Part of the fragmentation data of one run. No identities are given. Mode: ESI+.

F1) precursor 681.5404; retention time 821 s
<peaks>
> 231.112(6)
> 450.450(8)
> 451.456(7)
> 549.504(9)
> 550.461(15)
> 564.521(8)
> 566.698(10)
> 567.571(39)
> 568.492(100)
> 581.644(23)
> 582.523(56)
> 645.701(8)
> 662.919(9)
> 663.672(38)
</peaks>

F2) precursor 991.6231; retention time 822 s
<peaks>
> 283.133(9)
> 311.072(14)
> 424.194(15)
> 479.426(12)
> 497.412(7)
> 513.302(90)
> 642.459(28)
> 660.426(18)
> 789.506(33)
> 807.495(27)
> 902.570(27)
> 920.570(100)
> 963.677(44)
> 973.711(42)
</peaks>

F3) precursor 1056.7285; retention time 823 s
<peaks>
> 578.480(2)
> 592.487(6)
> 611.467(2)
> 625.425(4)
> 629.345(14)
> 643.386(35)
> 647.396(36)
> 661.379(100)
> 873.672(4)
> 891.707(6)
> 1012.871(2)
> 1020.882(2)
> 1038.729(37)
> 1039.469(2)
</peaks>

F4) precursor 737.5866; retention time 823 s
<peaks>
> 624.560(2)
> 669.369(5)
> 677.637(2)
> 679.550(13)
> 683.466(2)
> 691.655(3)
> 700.571(2)
> 701.559(13)
> 702.557(4)
> 709.611(3)
> 717.991(2)
> 718.703(29)
> 719.582(100)
> 720.662(10)
</peaks>

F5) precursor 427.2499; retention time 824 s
<peaks>
> 164.985(4)
> 179.001(19)
> 180.980(3)
> 194.996(15)
> 197.011(4)
> 210.990(5)
> 247.063(26)
> 261.079(10)
> 263.058(12)
> 265.073(8)
> 277.074(3)
> 279.089(5)
> 329.141(5)
> 427.250(100)
</peaks>

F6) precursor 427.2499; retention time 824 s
<peaks>
> 178.911(52)
> 194.916(15)
> 246.965(83)
> 260.976(84)
> 262.972(15)
> 276.979(11)
> 278.979(12)
> 329.055(100)
> 343.188(8)
> 345.050(13)
> 347.113(13)
> 371.206(8)
> 409.244(29)
> 427.255(13)
</peaks>

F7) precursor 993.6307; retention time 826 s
<peaks>
> 513.292(51)
> 514.305(63)
> 515.283(25)
> 643.457(21)
> 790.573(22)
> 791.508(24)
> 809.550(19)
> 903.617(16)
> 904.624(24)
> 921.666(40)
> 922.629(100)
> 965.690(47)
> 974.666(24)
> 975.695(60)
</peaks>

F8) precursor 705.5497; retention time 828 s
<peaks>
> 213.105(2)
> 231.142(13)
> 344.267(9)
> 475.425(13)
> 493.390(3)
> 564.532(2)
> 574.496(16)
> 588.503(7)
> 591.193(2)
> 592.487(100)
> 606.516(44)
> 677.565(5)
> 686.736(2)
> 687.623(11)
</peaks>

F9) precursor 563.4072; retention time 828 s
<peaks>
> 305.173(2)
> 341.199(7)
> 371.233(8)
> 409.277(2)
> 425.307(2)
> 427.286(13)
> 439.279(12)
> 465.432(3)
> 493.481(3)
> 495.356(100)
> 507.431(3)
> 527.481(2)
> 544.690(6)
> 545.478(23)
</peaks>

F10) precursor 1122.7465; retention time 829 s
<peaks>
> 884.656(100)
> 943.726(15)
> 1104.939(55)
</peaks>

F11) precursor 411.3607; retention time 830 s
<peaks>
> 157.036(6)
> 163.140(4)
> 253.204(4)
> 271.100(6)
> 275.299(4)
> 285.221(3)
> 313.304(5)
> 317.248(6)
> 341.251(5)
> 355.080(5)
> 383.336(3)
> 392.407(4)
> 393.320(100)
> 394.301(7)
</peaks>

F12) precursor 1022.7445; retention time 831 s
<peaks>
> 201.123(29)
> 296.195(38)
> 314.207(34)
> 368.350(30)
> 396.345(28)
> 397.245(33)
> 427.288(27)
> 465.367(91)
> 496.307(32)
> 550.458(65)
> 578.450(51)
> 591.387(46)
> 609.395(100)
> 627.405(31)
</peaks>

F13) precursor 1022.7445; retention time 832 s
<peaks>
> 496.444(2)
> 558.445(4)
> 591.386(3)
> 609.499(30)
> 627.402(100)
> 645.483(4)
> 709.488(1)
> 810.497(1)
> 873.679(3)
> 891.704(6)
> 909.796(1)
> 986.863(1)
> 1004.729(28)
> 1005.890(2)
</peaks>

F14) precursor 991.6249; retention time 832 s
<peaks>
> 283.078(8)
> 311.048(13)
> 424.184(15)
> 479.372(11)
> 495.361(6)
> 513.277(88)
> 642.449(28)
> 660.468(16)
> 789.459(29)
> 807.468(25)
> 902.550(26)
> 920.588(100)
> 963.638(41)
> 973.622(51)
</peaks>

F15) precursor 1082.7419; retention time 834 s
<peaks>
> 592.455(4)
> 625.480(4)
> 628.410(3)
> 629.495(4)
> 641.430(2)
> 643.376(39)
> 647.472(5)
> 659.454(3)
> 661.420(100)
> 679.439(2)
> 917.659(4)
> 1023.940(4)
> 1024.771(23)
> 1064.786(31)
</peaks>

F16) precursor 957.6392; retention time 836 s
<peaks>
> 249.105(6)
> 277.104(9)
> 390.213(10)
> 479.310(90)
> 642.462(22)
> 660.440(18)
> 755.528(31)
> 773.507(33)
> 844.678(8)
> 868.604(27)
> 886.013(16)
> 886.671(100)
> 929.710(46)
> 939.722(41)
</peaks>

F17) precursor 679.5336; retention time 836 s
<peaks>
> 109.101(4)
> 136.061(19)
> 185.164(19)
> 213.159(9)
> 231.170(17)
> 336.289(4)
> 421.378(100)
> 435.393(6)
> 449.372(81)
> 463.388(4)
> 467.386(4)
> 577.528(7)
> 637.552(5)
> 661.607(6)
</peaks>

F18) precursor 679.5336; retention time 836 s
<peaks>
> 213.147(3)
> 231.136(16)
> 344.289(14)
> 449.407(12)
> 548.418(21)
> 562.517(3)
> 566.479(100)
> 580.549(20)
> 619.701(4)
> 643.640(5)
> 651.539(3)
> 660.759(11)
> 661.634(46)
> 662.568(5)
</peaks>

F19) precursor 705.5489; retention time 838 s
<peaks>
> 213.087(2)
> 231.122(10)
> 245.109(2)
> 344.259(9)
> 358.298(2)
> 475.414(11)
> 574.456(16)
> 588.523(5)
> 592.463(100)
> 606.464(33)
> 669.557(4)
> 677.696(4)
> 686.684(7)
> 687.622(29)
</peaks>

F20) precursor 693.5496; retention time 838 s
<peaks>
> 199.166(1)
> 227.155(2)
> 245.192(11)
> 358.301(7)
> 449.451(8)
> 467.387(3)
> 552.488(3)
> 562.518(13)
> 579.083(1)
> 580.473(100)
> 665.599(4)
> 674.744(2)
> 675.580(6)
> 693.547(3)
</peaks>

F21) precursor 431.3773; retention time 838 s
<peaks>
> 175.049(2)
> 176.035(3)
> 255.208(2)
> 272.236(2)
> 273.192(3)
> 297.186(3)
> 371.327(3)
> 385.470(5)
> 393.351(4)
> 395.319(40)
> 411.311(3)
> 412.436(7)
> 413.350(100)
> 414.342(2)
</peaks>

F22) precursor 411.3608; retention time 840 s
<peaks>
> 253.295(4)
> 271.302(7)
> 289.223(4)
> 295.334(4)
> 299.271(4)
> 313.272(5)
> 327.312(4)
> 341.322(5)
> 351.254(16)
> 352.367(8)
> 355.225(5)
> 383.369(4)
> 393.367(100)
> 394.396(4)
</peaks>

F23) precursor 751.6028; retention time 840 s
<peaks>
> 456.448(9)
> 474.394(28)
> 475.490(13)
> 494.365(8)
> 512.411(14)
> 513.364(7)
> 693.018(6)
> 693.645(64)
> 705.618(6)
> 706.656(18)
> 715.619(18)
> 732.815(26)
> 733.639(100)
> 734.626(8)
</peaks>

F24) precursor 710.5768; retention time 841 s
<peaks>
> 513.507(2)
> 516.593(5)
> 530.653(4)
> 548.656(2)
> 578.662(4)
> 596.539(2)
> 642.423(1)
> 652.632(3)
> 667.562(1)
> 674.628(11)
> 675.646(4)
> 691.629(3)
> 692.626(100)
> 693.507(17)
</peaks>

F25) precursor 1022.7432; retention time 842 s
<peaks>
> 173.128(28)
> 201.122(37)
> 296.196(37)
> 314.206(32)
> 368.351(31)
> 396.347(27)
> 427.288(22)
> 465.368(77)
> 496.311(39)
> 550.457(56)
> 578.452(59)
> 591.385(50)
> 609.395(100)
> 627.407(24)
</peaks>

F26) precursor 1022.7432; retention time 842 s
<peaks>
> 558.514(5)
> 591.496(3)
> 609.509(27)
> 627.478(100)
> 645.493(4)
> 873.619(2)
> 891.659(5)
> 964.805(15)
> 986.931(4)
> 990.874(6)
> 991.909(2)
> 994.740(2)
> 1004.799(48)
> 1005.679(3)
</peaks>

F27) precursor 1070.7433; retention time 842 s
<peaks>
> 161.056(4)
> 175.785(4)
> 201.121(6)
> 218.134(4)
> 288.814(5)
> 441.654(4)
> 479.383(12)
> 560.543(5)
> 643.382(7)
> 708.934(5)
> 732.446(6)
> 1032.521(6)
> 1067.726(5)
> 1070.744(100)
</peaks>

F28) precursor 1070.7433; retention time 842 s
<peaks>
> 639.482(4)
> 643.394(23)
> 657.506(9)
> 661.376(100)
> 675.513(24)
> 689.508(11)
> 782.722(4)
> 905.628(6)
> 1024.743(4)
> 1028.091(4)
> 1034.706(10)
> 1038.708(4)
> 1052.772(68)
> 1053.612(11)
</peaks>

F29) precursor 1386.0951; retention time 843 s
<peaks>
> 421.408(3)
> 449.264(6)
> 467.399(5)
> 562.292(3)
> 580.489(10)
> 693.522(100)
> 694.273(4)
> 919.386(3)
> 1316.881(4)
> 1326.760(3)
> 1350.003(4)
> 1353.954(3)
> 1367.995(26)
> 1368.903(6)
</peaks>

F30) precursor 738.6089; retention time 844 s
<peaks>
> 132.101(19)
> 184.073(7)
> 199.180(41)
> 200.164(16)
> 227.175(22)
> 245.185(98)
> 336.289(8)
> 403.367(4)
> 421.378(78)
> 427.290(5)
> 449.373(100)
> 466.399(15)
> 467.383(16)
> 534.461(18)
</peaks>

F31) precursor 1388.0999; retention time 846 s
<peaks>
> 449.393(8)
> 581.498(19)
> 667.662(8)
> 693.581(74)
> 694.651(100)
> 695.726(76)
> 1239.117(8)
> 1243.968(7)
> 1343.945(11)
> 1353.312(8)
> 1356.020(8)
> 1369.926(76)
> 1371.075(15)
> 1371.971(8)
</peaks>

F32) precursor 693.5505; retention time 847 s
<peaks>
> 199.110(1)
> 227.121(3)
> 245.127(14)
> 358.260(8)
> 449.362(8)
> 467.314(2)
> 552.440(2)
> 562.479(14)
> 578.945(1)
> 580.448(100)
> 581.072(2)
> 594.428(1)
> 665.513(4)
> 675.516(3)
</peaks>

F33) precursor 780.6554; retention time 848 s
<peaks>
> 245.227(4)
> 351.305(2)
> 358.255(2)
> 409.367(4)
> 580.474(2)
> 693.531(72)
> 720.524(2)
> 722.553(6)
> 726.668(4)
> 744.600(14)
> 745.745(3)
> 748.640(4)
> 762.633(100)
> 763.643(6)
</peaks>

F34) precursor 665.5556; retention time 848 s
<peaks>
> 200.126(9)
> 313.246(7)
> 384.452(7)
> 401.370(10)
> 463.415(6)
> 466.443(100)
> 534.508(27)
> 552.425(21)
> 580.546(10)
> 597.358(5)
> 609.564(10)
> 629.540(8)
> 647.615(54)
> 648.596(7)
</peaks>

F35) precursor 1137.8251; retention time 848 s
<peaks>
> 717.342(36)
> 718.406(32)
> 898.649(11)
> 899.680(29)
> 1101.840(12)
> 1105.696(14)
> 1119.761(100)
> 1120.704(9)
</peaks>

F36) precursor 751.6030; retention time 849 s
<peaks>
> 245.255(5)
> 474.455(5)
> 513.376(6)
> 571.523(7)
> 675.532(4)
> 693.607(91)
> 705.747(4)
> 706.678(5)
> 715.638(12)
> 718.669(4)
> 719.691(9)
> 732.708(13)
> 733.605(100)
> 734.644(9)
</peaks>

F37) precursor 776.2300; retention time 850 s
<peaks>
> 95.085(2)
> 120.081(3)
> 184.073(100)
> 185.077(8)
> 313.153(3)
> 463.400(2)
> 498.377(2)
> 500.393(7)
> 512.357(6)
> 514.373(2)
> 628.485(1)
> 733.640(2)
> 739.610(2)
> 757.628(3)
</peaks>

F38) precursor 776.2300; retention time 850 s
<peaks>
> 183.987(16)
> 280.969(10)
> 355.008(13)
> 371.078(18)
> 429.162(17)
> 445.086(18)
> 500.431(6)
> 503.092(33)
> 519.128(9)
> 739.585(19)
> 740.594(22)
> 741.277(46)
> 757.616(98)
> 758.594(100)
</peaks>

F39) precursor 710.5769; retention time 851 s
<peaks>
> 412.380(1)
> 516.499(3)
> 530.658(2)
> 578.596(1)
> 642.502(2)
> 650.519(1)
> 652.680(1)
> 665.574(3)
> 674.610(8)
> 675.686(4)
> 678.534(2)
> 682.946(1)
> 692.640(100)
> 693.638(26)
</peaks>

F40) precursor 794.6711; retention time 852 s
<peaks>
> 184.101(2)
> 692.690(2)
> 693.638(11)
> 720.651(2)
> 734.726(6)
> 736.705(6)
> 740.661(2)
> 748.745(4)
> 758.711(14)
> 759.616(4)
> 762.615(7)
> 766.607(2)
> 776.645(100)
> 777.630(11)
</peaks>

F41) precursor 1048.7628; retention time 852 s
<peaks>
> 558.421(5)
> 591.496(5)
> 609.427(40)
> 627.447(100)
> 645.388(4)
> 654.610(2)
> 836.740(2)
> 899.664(3)
> 917.017(2)
> 917.771(5)
> 990.802(2)
> 1012.858(3)
> 1030.766(47)
> 1031.804(4)
</peaks>

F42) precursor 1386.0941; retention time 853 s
<peaks>
> 449.402(10)
> 450.228(4)
> 633.502(5)
> 687.354(3)
> 693.620(100)
> 794.392(4)
> 966.327(6)
> 1059.743(6)
> 1086.928(4)
> 1232.790(3)
> 1349.903(6)
> 1354.042(13)
> 1368.039(20)
> 1368.855(7)
</peaks>

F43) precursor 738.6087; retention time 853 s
<peaks>
> 132.102(17)
> 184.073(8)
> 199.180(37)
> 200.164(15)
> 227.175(23)
> 245.185(100)
> 336.289(6)
> 380.315(11)
> 421.378(60)
> 449.373(73)
> 466.399(13)
> 467.383(10)
> 534.461(8)
> 578.533(17)
</peaks>

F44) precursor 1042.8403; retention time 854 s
<peaks>
> 622.592(5)
> 764.624(13)
> 856.569(7)
> 904.877(6)
> 906.412(7)
> 910.858(5)
> 987.632(5)
> 999.671(5)
> 1000.834(5)
> 1007.005(19)
> 1007.873(6)
> 1010.846(7)
> 1024.847(100)
> 1025.805(20)
</peaks>

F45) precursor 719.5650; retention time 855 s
<peaks>
> 199.196(1)
> 227.126(3)
> 245.137(11)
> 358.249(8)
> 475.380(8)
> 493.366(2)
> 578.570(2)
> 588.463(15)
> 606.459(100)
> 607.445(1)
> 683.582(1)
> 691.652(4)
> 700.591(2)
> 701.566(10)
</peaks>

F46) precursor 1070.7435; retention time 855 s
<peaks>
> 187.144(4)
> 201.122(3)
> 296.197(4)
> 382.366(5)
> 479.382(12)
> 497.392(3)
> 564.474(9)
> 592.466(4)
> 625.370(6)
> 643.379(9)
> 957.660(5)
> 958.659(4)
> 1052.730(3)
> 1070.738(100)
</peaks>

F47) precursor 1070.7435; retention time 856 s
<peaks>
> 592.351(6)
> 625.427(4)
> 643.392(39)
> 657.448(8)
> 661.377(100)
> 675.443(23)
> 679.377(3)
> 691.643(1)
> 887.802(3)
> 905.709(5)
> 1026.811(2)
> 1034.657(2)
> 1052.745(33)
> 1053.602(2)
</peaks>

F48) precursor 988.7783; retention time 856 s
<peaks>
> 143.070(2)
> 988.777(100)
</peaks>

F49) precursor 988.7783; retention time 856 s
<peaks>
> 970.030(29)
> 970.894(100)
</peaks>

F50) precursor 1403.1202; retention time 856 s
<peaks>
> 522.227(7)
> 822.702(10)
> 1194.092(20)
> 1276.221(7)
> 1290.130(12)
> 1328.960(15)
> 1330.006(19)
> 1340.875(10)
> 1343.146(14)
> 1358.968(10)
> 1367.197(14)
> 1371.163(7)
> 1385.045(100)
> 1386.036(33)
</peaks>

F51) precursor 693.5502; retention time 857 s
<peaks>
> 199.166(1)
> 227.124(3)
> 245.144(16)
> 358.216(11)
> 449.376(9)
> 467.436(2)
> 552.393(2)
> 562.426(16)
> 579.905(11)
> 580.505(100)
> 581.162(4)
> 594.454(3)
> 665.559(3)
> 675.722(6)
</peaks>

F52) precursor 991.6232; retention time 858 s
<peaks>
> 283.095(10)
> 311.122(15)
> 424.231(20)
> 479.406(14)
> 513.312(100)
> 642.505(31)
> 660.431(23)
> 789.501(35)
> 807.609(28)
> 902.615(35)
> 920.634(92)
> 963.715(69)
> 972.839(16)
> 973.751(83)
</peaks>

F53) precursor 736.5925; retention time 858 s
<peaks>
> 132.102(7)
> 184.073(15)
> 380.315(18)
> 381.318(5)
> 474.378(16)
> 475.382(17)
> 497.361(7)
> 498.377(18)
> 663.450(5)
> 680.412(7)
> 690.471(100)
> 717.544(10)
> 718.532(13)
> 718.630(7)
</peaks>

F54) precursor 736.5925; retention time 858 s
<peaks>
> 380.345(7)
> 474.493(5)
> 475.486(5)
> 498.450(7)
> 668.496(4)
> 680.566(4)
> 689.566(9)
> 690.531(21)
> 699.787(3)
> 700.678(10)
> 701.637(5)
> 717.659(37)
> 718.632(100)
> 719.624(23)
</peaks>

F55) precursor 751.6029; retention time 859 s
<peaks>
> 589.702(3)
> 683.480(3)
> 691.565(3)
> 692.914(3)
> 693.613(19)
> 695.614(3)
> 705.665(4)
> 706.656(7)
> 715.813(16)
> 719.588(7)
> 723.638(4)
> 732.837(19)
> 733.636(100)
> 734.504(9)
</peaks>

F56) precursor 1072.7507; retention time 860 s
<peaks>
> 132.102(48)
> 177.822(34)
> 187.143(54)
> 201.121(45)
> 480.384(85)
> 481.387(43)
> 565.470(70)
> 566.476(38)
> 627.376(43)
> 636.714(36)
> 645.384(66)
> 668.559(100)
> 744.496(33)
> 748.404(33)
</peaks>

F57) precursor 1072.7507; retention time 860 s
<peaks>
> 593.436(5)
> 594.446(4)
> 643.406(19)
> 644.434(38)
> 645.435(29)
> 661.405(44)
> 662.418(100)
> 663.400(78)
> 668.627(5)
> 676.459(5)
> 677.560(6)
> 1036.738(5)
> 1040.756(4)
> 1054.741(72)
</peaks>

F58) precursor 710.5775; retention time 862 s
<peaks>
> 516.597(2)
> 634.591(1)
> 650.604(1)
> 652.480(1)
> 656.604(1)
> 664.904(1)
> 673.630(2)
> 674.611(9)
> 675.601(2)
> 678.574(1)
> 691.814(12)
> 692.622(100)
> 693.539(7)
> 710.586(21)
</peaks>

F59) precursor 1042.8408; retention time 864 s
<peaks>
> 638.672(4)
> 664.763(3)
> 696.796(8)
> 764.452(5)
> 765.453(4)
> 792.973(3)
> 828.869(9)
> 938.878(3)
> 998.929(4)
> 1006.775(7)
> 1010.848(9)
> 1024.781(50)
> 1025.812(13)
> 1042.850(100)
</peaks>

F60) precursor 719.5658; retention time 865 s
<peaks>
> 227.100(3)
> 245.107(15)
> 358.220(10)
> 475.388(9)
> 493.396(2)
> 578.584(2)
> 587.688(1)
> 588.497(14)
> 604.996(2)
> 606.451(100)
> 607.074(2)
> 691.611(4)
> 700.702(2)
> 701.568(10)
</peaks>

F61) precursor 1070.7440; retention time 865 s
<peaks>
> 187.145(11)
> 296.196(16)
> 314.210(8)
> 320.196(8)
> 382.366(24)
> 447.258(10)
> 479.383(41)
> 530.290(8)
> 564.471(40)
> 592.466(15)
> 615.387(11)
> 625.366(21)
> 643.378(31)
> 1070.735(100)
</peaks>

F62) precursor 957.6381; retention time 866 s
<peaks>
> 249.119(6)
> 277.081(13)
> 390.209(14)
> 479.341(100)
> 642.497(22)
> 660.459(23)
> 755.544(34)
> 773.628(35)
> 844.710(10)
> 868.703(27)
> 886.613(98)
> 929.741(66)
> 939.007(8)
> 939.780(49)
</peaks>

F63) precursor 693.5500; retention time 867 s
<peaks>
> 227.105(4)
> 231.145(3)
> 245.145(19)
> 344.268(3)
> 358.265(13)
> 449.390(10)
> 463.418(3)
> 561.848(2)
> 562.507(19)
> 579.840(10)
> 580.526(100)
> 665.729(2)
> 674.792(3)
> 675.621(12)
</peaks>

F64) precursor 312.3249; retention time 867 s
<peaks>
> 88.092(7)
> 116.154(5)
> 128.109(3)
> 171.994(3)
> 186.082(3)
> 200.144(5)
> 221.130(3)
> 254.027(3)
> 276.200(5)
> 284.258(4)
> 293.081(4)
> 294.197(45)
> 295.231(12)
> 312.322(100)
</peaks>

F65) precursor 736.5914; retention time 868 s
<peaks>
> 116.070(18)
> 164.093(4)
> 184.073(7)
> 380.315(100)
> 381.319(21)
> 398.327(4)
> 439.389(31)
> 440.393(6)
> 474.378(11)
> 475.382(4)
> 498.377(5)
> 690.472(42)
> 718.528(4)
> 718.626(6)
</peaks>

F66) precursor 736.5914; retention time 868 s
<peaks>
> 380.316(21)
> 381.325(8)
> 439.425(6)
> 440.440(5)
> 474.393(5)
> 498.443(4)
> 677.675(5)
> 689.500(6)
> 690.575(20)
> 700.642(11)
> 701.641(6)
> 717.637(35)
> 718.613(100)
> 719.616(19)
</peaks>

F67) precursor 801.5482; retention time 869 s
<peaks>
> 125.000(2)
> 184.073(100)
> 185.076(12)
> 236.147(3)
> 456.366(2)
> 457.369(2)
> 474.375(5)
> 475.382(5)
> 544.420(2)
> 545.424(5)
> 562.429(12)
> 563.434(20)
> 765.646(4)
> 783.656(12)
</peaks>

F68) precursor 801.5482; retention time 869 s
<peaks>
> 184.000(8)
> 219.108(25)
> 456.434(3)
> 475.393(4)
> 544.440(3)
> 545.503(4)
> 562.479(15)
> 563.558(16)
> 733.613(4)
> 765.608(18)
> 769.595(4)
> 783.058(17)
> 783.670(100)
> 784.587(17)
</peaks>

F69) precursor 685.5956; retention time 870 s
<peaks>
> 429.236(2)
> 617.433(4)
> 625.487(2)
> 627.523(2)
> 629.330(2)
> 639.549(2)
> 641.625(2)
> 648.596(2)
> 649.588(8)
> 650.607(2)
> 653.459(3)
> 657.550(2)
> 667.536(100)
> 668.482(6)
</peaks>

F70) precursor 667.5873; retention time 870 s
<peaks>
> 311.274(11)
> 321.308(3)
> 329.295(4)
> 339.333(3)
> 395.392(17)
> 413.404(5)
> 575.614(10)
> 593.697(11)
> 611.382(5)
> 625.631(9)
> 631.550(7)
> 648.843(9)
> 649.641(100)
> 650.648(3)
</peaks>

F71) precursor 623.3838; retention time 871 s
<peaks>
> 399.135(10)
> 455.197(61)
> 511.260(100)
> 567.322(22)
</peaks>

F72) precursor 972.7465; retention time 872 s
<peaks>
> 954.897(100)
</peaks>

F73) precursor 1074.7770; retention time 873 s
<peaks>
> 622.643(12)
> 654.632(100)
> 655.332(4)
> 718.655(3)
> 732.708(3)
> 750.677(10)
> 768.713(5)
> 786.710(10)
> 928.768(4)
> 942.811(22)
> 984.850(3)
> 1038.837(12)
> 1042.812(6)
> 1056.831(15)
</peaks>

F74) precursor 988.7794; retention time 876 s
<peaks>
> 698.647(100)
> 699.649(40)
> 970.126(5)
> 970.893(15)
</peaks>

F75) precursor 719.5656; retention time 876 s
<peaks>
> 227.198(3)
> 245.139(14)
> 358.245(10)
> 475.402(11)
> 493.379(2)
> 578.582(2)
> 588.475(18)
> 606.464(100)
> 683.609(4)
> 691.527(4)
> 700.606(7)
> 701.574(34)
> 702.531(2)
> 719.570(15)
</peaks>

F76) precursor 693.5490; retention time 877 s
<peaks>
> 95.085(5)
> 132.102(11)
> 199.180(21)
> 227.175(12)
> 245.186(25)
> 282.278(4)
> 336.289(5)
> 353.341(4)
> 421.378(100)
> 435.394(21)
> 449.373(73)
> 463.389(13)
> 674.569(5)
> 675.577(10)
</peaks>

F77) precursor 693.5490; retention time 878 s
<peaks>
> 227.103(4)
> 245.139(17)
> 344.196(3)
> 358.260(12)
> 421.358(3)
> 449.381(10)
> 562.483(19)
> 580.458(100)
> 594.497(6)
> 657.606(5)
> 665.488(4)
> 674.716(17)
> 675.598(40)
> 676.539(3)
</peaks>

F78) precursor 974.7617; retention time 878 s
<peaks>
> 101.059(1)
> 129.054(1)
> 974.760(100)
</peaks>

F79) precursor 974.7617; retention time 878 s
<peaks>
> 956.130(46)
> 956.951(100)
</peaks>

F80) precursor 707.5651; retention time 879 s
<peaks>
> 227.153(3)
> 245.160(12)
> 358.270(8)
> 463.448(8)
> 481.456(3)
> 566.507(3)
> 576.502(15)
> 594.461(100)
> 595.142(3)
> 639.263(2)
> 671.602(2)
> 679.587(5)
> 688.742(6)
> 689.634(22)
</peaks>

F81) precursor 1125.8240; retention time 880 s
<peaks>
> 643.450(11)
> 644.412(11)
> 661.233(10)
> 662.443(12)
> 701.484(4)
> 847.335(6)
> 1057.579(5)
> 1067.853(7)
> 1081.733(5)
> 1089.862(20)
> 1093.654(8)
> 1097.884(5)
> 1107.839(100)
> 1108.477(8)
</peaks>

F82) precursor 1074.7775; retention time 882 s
<peaks>
> 622.649(13)
> 654.666(100)
> 718.669(3)
> 732.758(2)
> 750.665(10)
> 768.771(4)
> 770.815(3)
> 786.705(10)
> 928.867(4)
> 942.816(24)
> 984.919(3)
> 1038.816(12)
> 1042.834(6)
> 1056.839(11)
</peaks>

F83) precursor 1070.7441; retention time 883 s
<peaks>
> 592.424(4)
> 625.415(4)
> 643.420(37)
> 661.418(100)
> 662.462(2)
> 679.538(2)
> 806.731(2)
> 887.830(2)
> 905.794(6)
> 1034.800(2)
> 1052.761(25)
> 1053.833(2)
</peaks>

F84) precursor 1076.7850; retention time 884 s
<peaks>
> 623.654(10)
> 624.648(11)
> 654.666(39)
> 655.668(86)
> 656.642(100)
> 751.661(8)
> 752.704(13)
> 787.679(7)
> 788.677(12)
> 943.891(12)
> 944.832(38)
> 1040.840(23)
> 1044.837(12)
> 1058.833(28)
</peaks>

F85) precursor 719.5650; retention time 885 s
<peaks>
> 227.109(5)
> 245.140(18)
> 358.256(13)
> 475.422(15)
> 578.535(3)
> 588.538(21)
> 606.468(100)
> 620.635(3)
> 682.786(2)
> 683.700(4)
> 691.622(3)
> 700.730(10)
> 701.614(32)
> 702.614(3)
</peaks>

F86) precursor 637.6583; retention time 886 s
<peaks>
> 310.298(3)
> 312.313(15)
> 326.316(100)
> 411.234(27)
> 467.320(4)
> 483.383(8)
> 551.430(6)
> 569.288(22)
> 579.503(4)
> 581.463(8)
> 601.524(10)
> 605.543(3)
> 619.505(82)
> 620.540(7)
</peaks>

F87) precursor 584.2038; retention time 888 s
<peaks>
> 237.035(18)
> 238.072(8)
> 239.079(12)
> 311.146(2)
> 313.106(2)
> 371.135(2)
> 372.126(2)
> 373.095(5)
> 527.357(2)
> 533.583(3)
> 534.417(16)
> 535.194(100)
> 565.530(5)
> 566.568(7)
</peaks>

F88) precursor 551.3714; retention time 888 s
<peaks>
> 347.082(21)
> 415.264(6)
> 425.222(42)
> 427.223(9)
> 463.266(4)
> 465.329(4)
> 479.349(4)
> 481.351(4)
> 482.506(9)
> 483.314(90)
> 495.286(67)
> 515.518(6)
> 532.579(34)
> 533.440(100)
</peaks>

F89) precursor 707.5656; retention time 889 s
<peaks>
> 199.101(2)
> 227.082(2)
> 245.111(16)
> 358.204(10)
> 463.371(9)
> 481.470(3)
> 566.575(2)
> 576.471(15)
> 593.114(2)
> 594.461(100)
> 679.503(3)
> 688.699(2)
> 689.582(13)
> 707.574(3)
</peaks>

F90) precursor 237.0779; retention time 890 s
<peaks>
> 113.109(9)
> 136.888(9)
> 141.005(5)
> 153.100(5)
> 163.101(7)
> 181.090(10)
> 191.224(16)
> 193.149(9)
> 195.076(33)
> 201.181(16)
> 204.054(6)
> 207.075(20)
> 209.043(12)
> 219.224(100)
</peaks>

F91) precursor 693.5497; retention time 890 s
<peaks>
> 231.118(14)
> 344.277(10)
> 463.411(11)
> 481.430(3)
> 562.596(14)
> 576.527(7)
> 580.477(100)
> 594.527(51)
> 637.329(5)
> 647.403(3)
> 657.582(5)
> 665.567(6)
> 674.751(15)
> 675.612(43)
</peaks>

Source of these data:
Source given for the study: soil microbial community
MS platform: LTQ Orbitrap Velos Pro
Time: 0 min after wet-up
Method: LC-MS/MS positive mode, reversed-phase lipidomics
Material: arid grassland soil
Treatment: dry soil, no rewetting
Data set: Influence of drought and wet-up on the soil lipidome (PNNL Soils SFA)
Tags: soil lipidomics, drought, wet-up
Accession: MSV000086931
